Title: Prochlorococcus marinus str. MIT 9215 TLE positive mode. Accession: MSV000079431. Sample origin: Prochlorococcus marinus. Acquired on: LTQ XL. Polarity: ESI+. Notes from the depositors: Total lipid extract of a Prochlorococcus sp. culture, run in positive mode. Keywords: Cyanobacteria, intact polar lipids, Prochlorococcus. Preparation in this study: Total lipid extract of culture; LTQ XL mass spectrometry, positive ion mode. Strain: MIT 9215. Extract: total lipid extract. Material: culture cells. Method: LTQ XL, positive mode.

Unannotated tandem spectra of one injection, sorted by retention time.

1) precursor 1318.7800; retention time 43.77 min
Ion m/z: 653.5308 998.6154 1003.0770 1018.9333 1182.7664 1195.8557 1203.8970 1212.0471 1219.8196 1224.6564 1245.7137 1248.4779 1250.1484 1251.0242 1257.7327 1271.4410 1283.3152 1284.8593 1286.1648 1293.6730 1295.4769 1296.7952 1297.8779 1298.5331 1299.3615 1300.4927 1306.3340 1316.9825
abundance: 32.3 43.3 48.3 34.7 52.6 41.9 38.4 39.9 30.9 30.9 29.5 29.9 70.6 35.4 31.8 86.7 71.3 100.0 33.4 56.8 31.4 61.5 29.0 43.4 44.3 63.6 34.4 42.0

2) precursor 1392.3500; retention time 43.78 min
Ion m/z: 867.9551 989.8795 1039.1219 1193.9596 1196.3181 1247.0837 1254.9397 1262.9349 1289.1152 1295.9114 1297.4116 1300.7836 1312.6208 1313.6262 1315.1987 1322.2686 1324.4636 1333.9836 1335.6010 1358.9115 1360.3055 1367.5427 1368.8508 1372.1428 1373.1096 1373.9442 1374.8855 1384.2700
abundance: 31.4 36.3 41.3 37.7 32.4 41.5 66.8 30.5 36.9 62.1 56.2 44.6 48.8 44.0 69.1 97.5 87.4 37.5 79.2 32.8 59.8 30.8 100.0 32.7 66.2 85.7 77.9 37.7

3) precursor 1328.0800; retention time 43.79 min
Ion m/z: 1100.1549 1123.7061 1159.4197 1180.1807 1189.5284 1191.6980 1202.7349 1221.4927 1238.5492 1258.2231 1259.1263 1260.1975 1262.6921 1268.4840 1269.5399 1280.5535 1281.7979 1282.7063 1292.0438 1293.3129 1294.2302 1299.8237 1303.2043 1305.9656 1307.3965 1308.1687 1309.4990 1311.1543
abundance: 14.0 16.0 12.6 13.9 16.1 14.4 13.5 13.0 19.2 36.8 62.0 15.6 13.5 15.2 26.1 16.2 18.2 15.1 30.6 13.8 18.8 13.2 25.2 62.1 100.0 13.2 12.7 15.1

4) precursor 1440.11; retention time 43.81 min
Ion m/z: 1104.5277 1119.6562 1215.4019 1252.0806 1275.1162 1279.4752 1302.7279 1320.1964 1344.2231 1367.5081 1370.7271 1373.5140 1381.3302 1389.9536 1391.4561 1392.0745 1393.3220 1394.8500 1396.8717 1401.2362 1405.6254 1407.3484 1408.9690 1412.1781 1415.5370 1418.5389 1420.9554 1422.3027
abundance: 13.2 13.4 21.9 16.5 15.9 15.1 16.1 29.4 14.7 14.0 31.5 15.0 14.9 15.9 20.8 60.7 23.5 14.5 18.5 17.9 20.3 32.0 88.7 14.2 100.0 20.5 20.6 35.3

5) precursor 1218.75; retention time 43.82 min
Ion m/z: 922.4519 968.8826 1041.0122 1081.5957 1115.8651 1126.1985 1144.3696 1145.1238 1146.6830 1147.4136 1149.1304 1150.4614 1161.1702 1163.1127 1171.4688 1172.7797 1178.0569 1182.3108 1183.9908 1184.7725 1185.4568 1187.5930 1194.1838 1195.2853 1199.4241 1200.3168 1201.9001 1210.7222
abundance: 38.0 34.8 31.3 46.9 32.8 35.7 45.1 45.4 33.0 64.0 36.5 92.4 34.5 36.4 100.0 75.3 67.7 65.5 66.4 69.8 28.9 30.5 37.0 30.7 55.1 56.6 47.6 55.1

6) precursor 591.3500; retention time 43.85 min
Ion m/z: 175.0594 177.0307 219.0300 221.0814 223.0834 239.1269 263.0299 265.0997 267.0894 283.1732 307.2335 309.2359 311.2672 327.2053 351.0583 353.2052 371.3604 397.1920 399.2800 415.2809 441.2549 459.1982 485.2469 503.3583 529.2776 547.3786 573.2303
abundance: 14.5 68.4 9.8 34.2 6.1 5.6 8.2 68.0 18.1 6.7 16.8 38.3 11.2 19.6 3.7 41.3 21.0 48.8 3.4 11.0 22.2 19.9 31.1 80.3 7.3 100.0 24.0

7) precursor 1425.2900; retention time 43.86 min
Ion m/z: 786.2064 1190.0734 1190.9883 1289.5093 1290.9972 1303.2496 1316.6187 1328.3269 1338.5023 1357.5167 1367.4707 1387.2166 1390.1166 1391.2284 1396.8282 1400.1936 1401.3077 1402.3563 1422.9532
abundance: 3.6 3.1 6.9 3.1 7.0 3.4 3.2 3.7 3.8 4.4 12.3 6.5 11.0 6.1 3.1 12.2 3.6 8.0 100.0

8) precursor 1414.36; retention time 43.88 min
Ion m/z: 825.3450 1229.5486 1255.6097 1257.2222 1264.1681 1276.6104 1278.8618 1294.4320 1298.5273 1311.6521 1337.5635 1340.3280 1344.3407 1345.3026 1348.8654 1351.9493 1366.1484 1367.4622 1368.6360 1370.7948 1378.1289 1379.3412 1380.4868 1382.6011 1388.5048 1389.1127 1390.0668 1395.3326
abundance: 16.9 16.2 18.2 27.3 15.5 18.1 16.7 20.2 33.6 27.8 29.6 35.6 36.4 41.2 26.8 23.2 100.0 62.6 31.8 30.5 25.0 27.9 16.5 20.7 33.1 28.9 55.9 29.1

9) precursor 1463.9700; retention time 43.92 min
Ion m/z: 1049.2784 1154.6857 1242.0874 1278.4722 1281.7656 1314.1102 1331.7776 1339.2327 1343.9321 1354.3262 1359.4537 1370.8193 1397.5229 1402.9719 1404.3419 1406.3615 1420.9510 1422.9635 1427.7404 1428.5426 1429.8199 1430.8527 1435.7717 1439.8512 1440.7997 1442.5839 1443.9598 1446.3313
abundance: 11.3 10.7 10.7 12.1 10.9 12.4 13.0 12.4 12.5 18.3 26.4 12.7 19.3 11.5 20.0 19.7 17.3 16.8 25.4 12.9 100.0 22.8 32.0 15.3 32.3 18.1 25.0 26.6

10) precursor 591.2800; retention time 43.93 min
Ion m/z: 175.0768 177.0753 221.0297 223.1967 263.0602 265.0816 267.0368 283.1935 307.2719 309.0780 311.2199 327.1620 353.1402 355.1451 371.2191 397.2593 415.3036 441.2617 453.9597 458.7817 459.4447 485.1442 503.3329 521.8328 527.4031 529.2298 547.3839 573.3045
abundance: 17.3 82.5 57.0 14.7 4.0 54.9 13.4 10.2 10.8 69.9 5.6 17.0 46.4 11.2 19.4 32.7 19.2 26.9 7.8 8.5 20.1 14.2 68.5 4.0 4.1 12.3 100.0 19.8

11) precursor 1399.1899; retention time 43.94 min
Ion m/z: 1180.7146 1195.5984 1220.9222 1228.3357 1243.6523 1244.7158 1248.7672 1262.8335 1283.9883 1298.8015 1306.6814 1314.3008 1324.3362 1325.0522 1327.5608 1328.8969 1336.2109 1344.4731 1354.7300 1362.6758 1363.5571 1364.6301 1365.6658 1366.5071 1374.2601 1377.6348 1379.0491 1381.5262
abundance: 29.8 24.3 25.9 56.6 30.1 27.0 29.2 27.5 25.2 33.2 29.9 26.0 64.9 32.0 39.9 41.0 38.1 74.6 31.9 50.2 23.2 100.0 27.9 33.2 35.3 24.5 41.2 28.0

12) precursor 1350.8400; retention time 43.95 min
Ion m/z: 986.8018 1030.1538 1176.4598 1194.9326 1218.9875 1224.6594 1268.5302 1280.7573 1283.3152 1284.1193 1291.3909 1302.4014 1303.2703 1306.9041 1307.6011 1310.3378 1313.1331 1315.1753 1316.1285 1317.2992 1319.3281 1324.3123 1325.5325 1326.9739 1329.4830 1332.2831 1333.3340 1336.6805
abundance: 15.5 19.8 16.3 22.2 16.4 15.7 47.2 32.8 13.9 15.6 21.7 17.1 17.9 26.0 23.8 16.7 13.9 22.8 38.0 32.6 14.9 14.8 54.1 16.3 100.0 41.1 13.9 14.5

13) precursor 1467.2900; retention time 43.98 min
Ion m/z: 1148.3303 1265.1241 1312.1432 1325.1075 1329.9390 1344.5192 1358.4224 1379.1169 1380.0796 1382.1550 1388.7701 1391.8779 1397.3036 1405.7931 1411.2213 1412.2166 1414.1849 1419.4001 1422.0294 1427.4696 1431.6548 1432.7067 1433.7299 1442.6244 1446.1417 1449.5315 1452.4717 1455.1122
abundance: 14.8 12.8 15.2 19.7 14.4 15.7 39.8 13.1 37.7 13.7 20.4 19.8 25.0 16.0 13.9 14.1 37.6 14.4 31.2 20.5 22.3 100.0 21.8 23.4 46.0 25.4 13.0 18.2

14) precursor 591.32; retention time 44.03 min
Ion m/z: 175.0630 177.1155 219.1521 220.9340 223.2213 262.9204 265.0682 267.1644 283.1423 307.1606 309.0978 311.1384 327.2413 353.1065 355.2957 371.2281 397.2173 415.3132 441.1653 453.8959 459.3220 485.1639 503.4020 529.1700 547.3993 572.8756 573.4763
abundance: 8.6 82.3 6.1 44.1 6.1 3.4 62.0 16.1 13.0 4.1 60.4 14.6 19.9 46.1 7.8 21.9 23.6 16.5 31.2 6.2 29.1 18.9 67.3 7.2 100.0 9.0 15.6

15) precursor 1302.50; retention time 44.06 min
Ion m/z: 742.1951 794.5203 1101.5597 1106.4902 1130.7968 1160.5930 1164.0590 1184.8677 1200.3577 1201.7974 1203.4958 1211.3594 1215.2021 1232.7214 1233.6382 1234.5636 1239.5428 1254.6941 1264.8589 1266.3813 1268.6143 1269.6824 1271.4845 1282.5728 1283.6458 1284.3958 1285.1163 1290.6958
abundance: 27.9 54.8 25.8 27.2 30.0 23.7 32.3 39.9 32.9 34.0 86.5 38.9 100.0 31.4 31.8 46.7 42.7 23.9 42.4 27.1 61.7 58.7 34.5 57.7 45.5 35.4 49.2 60.0

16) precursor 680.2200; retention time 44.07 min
Ion m/z: 409.1071 474.8969 496.9066 542.7877 543.9117 544.9594 552.9545 560.8176 562.6691 564.8406 566.9968 593.8616 610.7833 611.8573 612.8922 620.8520 621.7033 622.8276 624.5238 632.7260 633.8530 634.9503 650.4036 660.7805 661.4627 662.4442 663.4335 670.9843
abundance: 6.0 11.2 15.6 46.0 7.6 14.4 7.8 9.2 8.0 14.2 9.1 11.9 100.0 46.4 39.7 26.2 9.3 23.7 6.2 44.7 28.5 9.9 7.0 7.4 24.3 24.6 25.1 8.3

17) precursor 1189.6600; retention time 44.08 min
Ion m/z: 829.7865 1000.4282 1007.1252 1022.5599 1052.6545 1072.6180 1088.6377 1093.0532 1094.0105 1096.5493 1097.6304 1098.6584 1102.0070 1102.8966 1109.2109 1109.9899 1120.5510 1121.5149 1142.2726 1143.4387 1153.7253 1154.8160 1155.9673 1162.7037 1165.1023 1166.0640 1170.5082 1171.5667
abundance: 10.6 26.3 8.5 11.2 11.3 16.8 44.8 8.8 18.2 7.9 15.7 20.8 100.0 21.9 22.4 10.0 41.1 20.0 13.2 14.1 8.2 26.6 9.1 13.0 16.0 12.4 28.8 30.4

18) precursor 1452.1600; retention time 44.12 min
Ion m/z: 1081.5691 1127.9399 1167.6221 1216.6759 1299.3760 1320.9286 1321.9541 1341.4324 1348.0797 1350.8479 1351.9521 1390.9116 1393.2513 1403.4020 1405.9930 1414.1102 1417.1410 1419.9614 1420.8850 1421.8021 1424.2020 1425.1517 1426.0458 1428.5526 1433.7949 1435.3273 1436.5394 1439.3710
abundance: 8.4 7.4 9.1 8.8 12.2 14.2 9.7 11.3 19.2 8.1 11.3 11.6 18.0 18.1 47.3 8.0 13.1 47.5 10.5 16.0 10.1 100.0 9.0 51.0 12.5 10.0 11.2 12.5

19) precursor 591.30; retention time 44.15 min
Ion m/z: 174.9646 177.0972 219.0631 221.1998 223.0921 239.2194 263.2351 265.0971 267.1573 283.0586 307.3179 309.1370 311.0605 327.2574 353.1953 355.2684 371.4000 397.2300 399.0736 415.2914 441.2010 443.1501 459.3797 485.2841 503.3398 529.4503 547.2521 573.2136
abundance: 7.0 94.2 12.5 45.7 7.9 5.0 3.8 62.1 8.2 10.9 9.3 77.2 6.9 12.5 52.9 12.9 16.1 43.1 9.3 25.8 23.4 7.5 37.1 21.5 70.6 12.5 100.0 31.1

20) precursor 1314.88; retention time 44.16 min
Ion m/z: 697.7452 1129.8585 1185.6803 1194.0359 1212.6752 1221.9764 1222.7886 1229.2427 1241.3190 1245.4554 1252.2678 1253.5063 1254.5585 1255.6589 1260.0811 1267.6525 1269.7028 1273.4250 1286.4773 1289.4792 1290.4286 1291.5320 1292.3346 1293.3069 1294.4515 1295.1763 1296.1257 1296.8463
abundance: 32.8 28.3 30.6 41.5 28.9 42.2 57.7 27.1 34.7 74.0 55.0 32.6 28.1 48.4 39.6 30.5 43.6 98.3 100.0 32.4 59.1 54.1 37.1 63.7 33.5 41.2 73.7 54.2

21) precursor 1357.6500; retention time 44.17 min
Ion m/z: 955.8142 1174.5964 1185.2556 1198.4104 1224.2915 1232.5981 1251.3794 1253.6655 1258.7269 1291.6658 1295.7578 1296.7653 1302.3914 1305.7678 1308.8711 1310.0886 1311.0867 1313.3184 1320.6196 1324.3313 1326.7080 1327.5577 1331.5037 1333.0494 1335.0735 1337.2814 1338.8201 1356.1313
abundance: 26.2 29.5 27.2 33.3 26.6 57.2 40.3 36.5 41.3 59.2 25.8 33.2 67.2 100.0 26.3 34.5 34.4 38.3 56.5 60.1 58.5 27.5 32.6 55.9 61.7 53.1 50.9 25.6

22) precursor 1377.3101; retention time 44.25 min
Ion m/z: 1081.8757 1123.4600 1232.4980 1240.4073 1260.3972 1266.7566 1269.5800 1271.0203 1274.9540 1275.7668 1304.5460 1305.8363 1306.5114 1307.2722 1308.2820 1309.0154 1316.5046 1324.5631 1330.3192 1333.1316 1341.6528 1348.5780 1349.4045 1352.6846 1353.9667 1354.9072 1357.3572 1358.2648
abundance: 12.1 16.9 11.2 10.0 15.6 15.7 15.6 11.3 19.7 16.1 14.5 11.0 10.9 13.6 24.9 11.3 19.1 14.2 14.0 12.4 67.2 100.0 10.1 24.9 15.5 14.7 10.2 19.1

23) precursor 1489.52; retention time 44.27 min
Ion m/z: 954.9734 1130.4945 1233.9521 1236.2825 1265.5563 1280.9109 1285.1702 1352.4705 1372.0542 1373.5529 1382.4226 1406.0261 1418.6306 1419.6659 1426.4055 1435.4147 1440.7142 1441.5580 1442.7163 1446.8734 1448.3480 1451.0663 1452.9419 1455.4384 1456.2668 1462.5780 1470.7959 1472.4640
abundance: 35.5 11.4 13.9 11.8 11.9 12.9 11.7 16.1 27.6 12.7 24.9 25.1 14.3 10.9 38.7 18.0 18.5 11.2 27.8 17.7 11.9 11.1 100.0 18.6 11.8 22.9 14.4 29.1

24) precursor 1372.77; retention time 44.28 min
Ion m/z: 813.7797 1060.0903 1129.2871 1165.4921 1167.4227 1209.0145 1270.9006 1274.3191 1288.8713 1289.8032 1295.9836 1300.0702 1302.9536 1304.1805 1310.1140 1313.6633 1326.0857 1331.5562 1336.6794 1338.9504 1340.7208 1342.3997 1343.1886 1349.6687 1351.6558 1352.7660 1353.4644 1354.3131
abundance: 22.4 26.6 38.5 26.9 21.7 52.1 24.4 22.4 29.2 22.1 24.1 22.7 22.0 39.0 45.8 29.8 98.7 42.9 49.8 21.6 30.4 97.3 22.7 34.6 54.0 40.0 100.0 57.2

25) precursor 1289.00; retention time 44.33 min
Ion m/z: 947.5867 1115.5469 1189.2297 1190.7498 1200.7322 1202.2087 1204.1882 1206.3615 1214.2253 1219.6804 1220.5874 1238.3210 1239.5665 1240.5698 1241.5045 1242.6166 1251.1740 1253.0787 1254.4954 1258.2937 1259.5842 1260.6727 1264.0697 1265.0732 1268.2080 1269.2559 1270.9564 1275.1199
abundance: 29.3 20.3 25.6 70.5 32.2 26.8 38.3 28.4 22.1 53.7 33.7 53.3 22.9 37.9 44.6 43.6 35.5 27.0 38.1 77.3 23.4 26.6 29.0 100.0 37.5 80.5 27.8 21.5

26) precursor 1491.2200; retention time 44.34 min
Ion m/z: 942.2137 1040.5143 1049.6149 1089.2231 1207.0189 1208.7793 1284.3962 1298.6945 1312.4702 1320.3546 1329.7643 1355.8108 1363.4703 1375.7950 1393.7366 1424.2540 1436.3365 1448.2776 1451.4415 1454.2516 1462.3932 1463.2593 1465.8077 1466.8124 1467.8951 1469.3624 1473.4801 1476.2502
abundance: 8.2 7.7 14.8 18.7 16.6 9.9 8.9 14.6 13.2 8.4 14.1 7.7 11.0 8.4 9.5 9.2 8.4 100.0 18.8 94.3 11.2 26.1 12.6 11.6 21.4 12.5 11.3 9.1

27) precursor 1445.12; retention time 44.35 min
Ion m/z: 885.8306 1034.6196 1255.2850 1290.4384 1312.9055 1313.8972 1332.7651 1341.5847 1351.3470 1359.5779 1364.1586 1365.3319 1371.4944 1374.6013 1376.0129 1377.9373 1384.2229 1395.5861 1396.6366 1400.4741 1408.2429 1409.3888 1411.0197 1411.7838 1415.0122 1417.2395 1423.5056 1428.1571
abundance: 37.5 40.8 37.2 38.3 54.2 37.3 100.0 53.9 45.4 76.3 86.0 67.0 39.1 65.6 49.8 61.4 73.2 37.9 37.3 96.3 89.6 53.2 82.7 42.3 36.1 55.2 66.2 86.1

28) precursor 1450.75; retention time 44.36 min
Ion m/z: 1114.3926 1220.4003 1224.1224 1278.1897 1319.7378 1348.9142 1350.4270 1385.0355 1388.3538 1390.4500 1392.9841 1400.6733 1406.7755 1409.1278 1411.0013 1411.6168 1414.6880 1415.5074 1416.4907 1423.2526 1426.5270 1427.6517 1429.3865 1430.2828 1431.8915 1434.1095 1434.8535 1438.4508
abundance: 5.8 5.8 5.6 4.9 9.9 7.8 5.0 4.6 7.8 13.3 19.2 4.8 5.8 6.7 41.7 12.6 5.1 8.1 10.7 6.1 6.6 100.0 8.4 5.9 7.7 11.4 4.9 11.4

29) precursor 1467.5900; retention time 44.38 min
Ion m/z: 993.0416 1018.7534 1263.1191 1288.0603 1302.9769 1306.7057 1344.9753 1352.9817 1362.8203 1365.3978 1367.8499 1371.0923 1390.8809 1400.1704 1403.5917 1404.8110 1410.4297 1414.9343 1421.9884 1422.7427 1427.6061 1428.6224 1431.7391 1437.6447 1439.8892 1443.7411 1444.7656 1446.7704
abundance: 18.2 12.7 11.6 13.7 11.3 36.2 16.9 16.5 12.4 21.1 12.1 11.0 32.9 11.4 18.9 78.0 100.0 30.5 41.7 49.2 26.1 10.8 23.1 94.2 36.6 40.9 17.7 18.2

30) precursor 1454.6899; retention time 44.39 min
Ion m/z: 1128.9568 1213.7690 1247.0382 1274.9502 1353.7357 1355.5330 1366.4023 1370.2924 1374.5497 1377.3013 1378.7897 1384.5643 1392.4182 1393.8689 1410.2877 1417.7177 1418.8218 1419.8527 1420.7976 1422.8951 1427.0658 1429.8224 1430.7742 1431.6595 1433.8029 1435.9410 1436.8890 1440.4283
abundance: 9.8 6.6 6.3 7.6 9.3 13.3 11.9 8.1 15.6 7.4 8.8 16.4 19.3 13.4 29.0 100.0 14.2 10.6 14.2 18.0 19.9 8.3 7.3 14.5 23.7 8.3 6.3 10.5

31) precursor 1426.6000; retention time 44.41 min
Ion m/z: 986.5706 1139.4902 1265.5411 1285.2075 1306.0461 1315.4158 1352.9436 1355.8640 1358.5314 1360.7971 1364.4073 1367.3048 1374.8311 1381.6492 1390.6425 1391.4237 1394.3251 1395.0499 1395.6674 1400.9337 1402.0369 1404.3312 1406.1810 1407.7622 1409.2330 1410.1292 1413.3341 1417.3336
abundance: 9.9 8.9 8.3 12.1 8.9 8.5 9.3 15.6 16.6 17.0 14.6 14.4 24.1 28.6 10.0 25.5 17.2 11.0 8.9 100.0 17.8 8.7 14.9 12.0 8.7 8.4 9.3 8.4

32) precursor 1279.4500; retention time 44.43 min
Ion m/z: 1045.2742 1058.1365 1074.5109 1149.3583 1166.1377 1170.7345 1179.3062 1191.0894 1209.0555 1210.3911 1220.0869 1222.2307 1232.7216 1233.5813 1238.8702 1241.2966 1242.1525 1243.6089 1246.0190 1246.9487 1248.0669 1253.1653 1254.5157 1255.6365 1259.1057 1259.8973 1260.6389 1262.3904
abundance: 34.7 35.0 40.8 30.5 33.7 45.5 31.3 31.6 33.9 61.6 34.5 29.2 56.3 33.8 31.8 77.4 62.8 56.5 64.8 42.8 65.7 37.5 55.8 96.7 51.3 68.5 100.0 34.4

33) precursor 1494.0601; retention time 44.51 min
Ion m/z: 773.5626 1021.6320 1155.7118 1193.2484 1262.7345 1296.5981 1349.2261 1356.3351 1366.8297 1392.4005 1399.1843 1401.3479 1420.8275 1428.5493 1433.3597 1434.6221 1437.5416 1449.8442 1452.4086 1457.3604 1461.9010 1464.6335 1466.2777 1468.9862 1470.2982 1473.6995 1475.3846 1481.3958
abundance: 20.4 82.3 100.0 14.3 14.2 50.1 27.0 14.2 15.3 21.0 17.2 15.4 35.5 37.1 13.9 24.0 14.0 26.1 16.2 25.7 23.4 68.0 20.0 96.0 32.6 20.6 44.2 23.2

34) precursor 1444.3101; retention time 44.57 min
Ion m/z: 1085.9309 1149.4902 1201.5972 1212.5797 1261.9561 1282.2854 1316.8574 1328.5620 1351.3833 1352.7219 1353.6511 1365.1552 1366.0114 1386.1116 1387.5996 1393.4752 1396.0836 1397.1294 1403.5345 1407.8712 1409.7073 1410.4219 1411.2999 1415.9874 1417.0577 1419.9792 1423.0245 1424.1952
abundance: 54.7 44.0 57.3 89.1 75.7 47.6 39.3 66.7 79.8 48.8 43.5 74.3 46.7 62.1 73.8 79.4 55.2 59.0 40.3 79.1 62.5 51.1 42.8 91.1 82.9 66.4 70.7 100.0

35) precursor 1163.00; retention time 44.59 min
Ion m/z: 537.2905 949.5096 959.6401 977.2659 980.5670 1025.7803 1026.7324 1070.9102 1093.6013 1094.6718 1095.7284 1104.7898 1105.7625 1115.6007 1116.3823 1125.6932 1127.0743 1127.7325 1128.9319 1129.8636 1138.8815 1139.5991 1142.0571 1143.7766 1144.6722 1145.4971 1146.6639 1150.3207
abundance: 14.2 18.7 17.8 22.2 25.6 29.3 16.9 14.6 17.3 25.8 22.6 17.4 18.8 32.1 37.0 14.9 20.1 14.9 16.4 15.4 24.8 17.1 24.9 38.9 48.8 100.0 62.6 18.1

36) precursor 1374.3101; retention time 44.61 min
Ion m/z: 1186.4319 1192.7356 1236.5891 1246.3864 1248.1277 1255.8567 1263.5549 1276.1294 1283.7051 1287.4926 1303.4241 1305.4291 1308.6367 1309.9346 1314.6604 1317.5234 1323.2555 1326.4089 1327.2745 1329.1450 1340.1892 1340.8499 1341.9719 1342.9830 1352.7467 1356.8665 1359.5292 1363.5356
abundance: 18.5 10.5 11.7 13.3 100.0 11.8 14.7 13.6 13.1 14.6 14.7 21.3 24.4 13.5 24.9 15.8 11.2 12.0 24.3 13.2 10.5 21.9 11.4 17.1 34.8 20.1 14.6 11.6

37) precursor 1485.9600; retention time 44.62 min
Ion m/z: 1110.3284 1193.5587 1348.1108 1385.2343 1387.4978 1416.6373 1418.6414 1421.2826 1428.3778 1433.1768 1439.8466 1440.9733 1444.1570 1448.5251 1453.2876 1456.2043 1460.6379 1461.7463 1465.7689 1466.7079 1469.6449
abundance: 3.2 3.3 3.9 3.3 3.9 3.2 11.0 4.0 4.2 8.5 10.9 6.3 100.0 13.0 3.5 4.4 5.5 7.3 10.0 3.3 3.4

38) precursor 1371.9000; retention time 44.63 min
Ion m/z: 1016.0004 1140.3738 1246.8635 1248.2405 1251.2313 1267.7117 1268.8999 1277.9062 1288.2780 1294.4680 1296.8589 1301.4053 1302.2441 1307.1830 1310.8387 1325.7408 1332.4792 1335.7830 1336.7777 1337.6218 1338.2767 1340.6444 1343.3169 1346.4764 1347.3613 1351.2002 1352.0853 1362.8239
abundance: 7.8 8.8 11.1 11.2 7.0 10.2 13.0 9.7 8.7 14.8 11.2 7.1 11.9 14.2 10.9 7.8 8.1 7.8 8.2 11.6 24.4 49.8 20.6 14.1 100.0 12.3 7.3 8.0

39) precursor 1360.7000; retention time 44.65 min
Ion m/z: 1183.3829 1222.5219 1261.2288 1273.2717 1280.3540 1282.2473 1284.1298 1286.9880 1288.5953 1290.5824 1292.7657 1293.4630 1302.0011 1303.8938 1314.2236 1316.3381 1317.0270 1321.2993 1325.1709 1329.8459 1332.9417 1335.3130 1336.1987 1337.2386 1338.4497 1340.6089 1341.6479 1343.6506
abundance: 19.0 20.7 100.0 26.0 22.3 18.4 21.4 29.2 34.0 20.4 23.3 30.1 47.2 22.8 17.7 18.4 24.5 26.8 29.6 27.1 17.3 68.6 34.2 40.8 23.5 54.5 32.3 27.4

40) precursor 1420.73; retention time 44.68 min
Ion m/z: 787.0261 865.9547 877.8627 965.9680 977.9722 1014.3109 1077.9248 1079.0425 1090.0620 1166.1799 1177.9999 1189.9369 1191.0979 1289.9202 1290.9845 1295.3059 1307.9795 1350.1151 1370.6060 1372.1343 1373.5762 1385.0936 1387.8259 1393.6019 1396.0095 1397.6100 1399.9688 1401.0468
abundance: 11.5 9.5 7.7 13.6 23.8 10.2 25.8 7.0 41.7 9.2 22.0 89.9 15.3 100.0 15.8 8.4 12.3 7.3 8.2 37.3 7.0 7.9 8.9 21.2 10.7 10.1 8.6 11.3

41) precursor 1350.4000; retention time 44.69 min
Ion m/z: 823.2734 1149.5784 1166.4974 1221.5291 1248.4293 1266.3276 1279.3098 1281.6024 1289.5530 1290.3391 1292.0127 1301.6785 1302.3889 1303.4536 1305.6570 1307.5686 1308.8202 1312.4667 1313.3474 1315.2706 1316.0859 1317.7397 1321.9885 1324.9331 1326.1313 1327.4862 1330.7017 1331.4731
abundance: 23.9 24.8 22.1 24.4 24.1 44.8 24.9 22.7 51.3 28.2 25.8 46.4 67.9 100.0 32.0 62.5 94.5 45.4 29.8 39.4 51.7 29.7 30.2 46.0 30.2 46.9 45.3 46.8

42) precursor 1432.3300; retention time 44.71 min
Ion m/z: 1209.2268 1248.4404 1250.3729 1278.0635 1307.4110 1321.3749 1322.4390 1344.9430 1349.6614 1350.9542 1353.0269 1356.0493 1357.1157 1363.3212 1370.8914 1373.4202 1374.6035 1382.9153 1384.6345 1385.3705 1397.5131 1399.5334 1400.7720 1402.2164 1409.2197 1409.8545 1413.2699 1414.2013
abundance: 13.3 11.9 17.3 12.9 15.1 13.5 46.7 18.0 19.4 30.7 26.6 12.5 12.1 12.5 24.0 18.3 22.8 15.0 17.4 12.6 35.1 100.0 30.7 12.0 12.5 16.5 24.1 12.8

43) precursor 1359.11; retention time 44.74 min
Ion m/z: 785.5585 1013.3663 1085.4120 1098.8158 1103.4773 1105.8760 1113.2693 1114.1106 1188.2638 1190.5435 1221.5696 1228.8743 1256.7059 1288.7513 1292.6672 1299.6016 1300.4476 1319.4583 1321.1267 1322.0092 1325.2595 1328.2433 1332.1493 1334.1864 1338.1041 1339.9021 1349.3510 1356.9778
abundance: 17.0 22.5 24.7 20.4 19.5 19.7 27.7 22.4 28.4 19.2 20.4 21.4 20.2 21.4 21.3 25.8 47.6 21.3 22.1 45.2 18.2 93.4 19.1 26.6 100.0 38.7 16.5 17.4

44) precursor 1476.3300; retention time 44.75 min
Ion m/z: 722.0734 1251.3641 1285.7131 1286.8282 1324.3223 1371.8699 1389.7424 1396.5496 1407.8754 1408.9270 1410.6449 1421.8060 1425.1072 1427.3949 1428.3187 1429.1875 1431.7953 1434.4169 1438.2086 1441.0150 1442.0724 1444.6700 1446.4700 1447.5601 1455.1820 1456.4131 1461.7035 1463.6522
abundance: 8.7 12.8 11.2 11.8 12.4 12.8 14.4 8.6 8.9 9.6 30.7 12.2 8.3 17.5 17.3 10.5 11.6 12.5 23.7 9.2 100.0 19.4 9.6 17.9 11.4 19.8 25.7 20.8

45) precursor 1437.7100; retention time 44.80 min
Ion m/z: 845.3597 870.6511 1098.5717 1229.3835 1242.4883 1312.0342 1345.9502 1352.7561 1354.2603 1367.0913 1370.3711 1372.7704 1383.4894 1388.7751 1390.5490 1399.7892 1401.9891 1404.2776 1406.0629 1407.8861 1408.9009 1411.2958 1412.2408 1413.1298 1415.0542 1415.8435 1417.6769 1418.8444
abundance: 15.7 17.9 13.1 16.3 22.0 14.7 12.9 15.0 18.0 19.0 16.9 12.2 50.8 19.9 13.6 18.1 100.0 60.8 52.5 24.6 66.0 20.9 19.2 13.9 27.7 12.3 12.2 22.9

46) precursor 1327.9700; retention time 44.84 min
Ion m/z: 672.7877 879.9886 1018.0020 1054.4999 1189.2654 1194.6305 1205.2782 1229.5883 1230.7156 1240.7236 1257.4052 1259.1492 1260.1368 1260.8171 1262.9932 1264.1810 1266.3644 1273.0319 1281.4397 1285.9524 1287.9441 1289.6254 1292.7844 1294.1349 1303.2859 1304.2783 1307.7134 1310.0282
abundance: 29.0 34.0 49.2 29.0 54.4 27.1 23.9 33.1 35.6 40.1 38.0 39.0 42.1 58.7 25.6 51.4 38.6 45.9 36.7 30.4 100.0 25.5 46.7 77.5 59.9 30.0 38.5 30.8

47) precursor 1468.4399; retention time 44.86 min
Ion m/z: 1154.3708 1205.9138 1207.0264 1213.7012 1279.0355 1304.8264 1318.1743 1335.9574 1336.9805 1351.1393 1388.9674 1392.2637 1401.1796 1402.9287 1405.1055 1407.5238 1418.2953 1421.5134 1422.2012 1430.4059 1434.2087 1442.6168 1443.6989 1444.5177 1446.7897 1447.9543 1449.4921 1450.1483
abundance: 45.2 26.6 23.9 26.1 31.6 51.7 27.2 23.8 28.9 57.1 26.5 22.1 84.4 29.8 39.3 31.9 62.1 100.0 26.1 28.6 45.5 63.6 27.0 24.3 58.5 42.7 71.9 79.9

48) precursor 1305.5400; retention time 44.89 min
Ion m/z: 941.7094 1003.0420 1159.3082 1165.5096 1167.3984 1213.0251 1215.1516 1216.0688 1216.8994 1235.5229 1236.5450 1240.2722 1247.4661 1258.1477 1260.5439 1264.4171 1268.7297 1270.4800 1271.5422 1274.4282 1277.8978 1279.1509 1281.4084 1284.8900 1285.8193 1286.5831 1288.0815 1291.0654
abundance: 32.3 22.3 23.9 22.5 24.9 33.2 27.6 62.2 30.5 23.1 28.1 28.3 31.4 64.9 22.7 49.4 27.0 30.1 44.6 100.0 23.9 22.4 79.7 26.6 24.7 31.7 30.3 26.4

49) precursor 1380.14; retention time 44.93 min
Ion m/z: 1031.9318 1061.6616 1158.9802 1239.1765 1301.5033 1302.5453 1307.3850 1310.5563 1311.8252 1312.4456 1315.9115 1318.8182 1329.9037 1334.3146 1340.0282 1343.1713 1345.0781 1348.4048 1350.8088 1351.6367 1353.2791 1355.3003 1356.2422 1358.0885 1358.8242 1361.3098 1361.9431 1362.9434
abundance: 20.1 20.0 22.7 28.1 35.9 21.1 33.1 24.3 20.5 33.5 28.8 23.8 19.5 24.2 25.6 31.6 79.9 100.0 29.8 35.7 23.4 41.8 27.1 83.8 36.0 37.3 50.5 21.5

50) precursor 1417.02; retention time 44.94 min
Ion m/z: 824.5052 1146.2078 1188.5654 1211.2317 1217.6135 1279.3483 1303.0381 1330.7560 1338.4333 1340.8354 1347.4189 1352.7041 1357.1528 1361.9121 1369.0413 1377.7441 1379.4880 1380.4059 1381.3365 1382.3895 1383.8503 1392.1759 1394.4156 1395.1189 1396.0475 1398.5814 1399.6815 1400.3719
abundance: 24.6 46.5 27.9 29.6 28.2 23.4 34.4 27.1 24.6 63.7 31.2 100.0 23.6 59.7 78.7 76.8 57.7 23.8 68.0 34.7 49.9 66.0 50.9 31.8 54.2 36.6 23.6 39.1

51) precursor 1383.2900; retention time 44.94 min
Ion m/z: 597.2769 1217.8044 1234.2887 1275.5592 1289.3514 1302.2321 1308.9648 1313.3002 1314.6575 1323.2001 1333.9336 1343.9493 1345.7700 1348.4689 1349.7852 1350.8861 1351.7339 1352.3472 1352.9561 1354.2871 1355.8125 1357.1711 1358.0510 1359.2389 1361.2920 1362.6113 1363.6049 1365.7095
abundance: 21.3 21.6 27.1 22.4 40.5 29.2 22.5 37.3 21.9 20.1 30.5 31.9 64.9 100.0 20.9 34.2 50.4 30.2 25.6 36.7 93.8 22.9 23.5 56.9 35.6 55.4 67.6 57.4
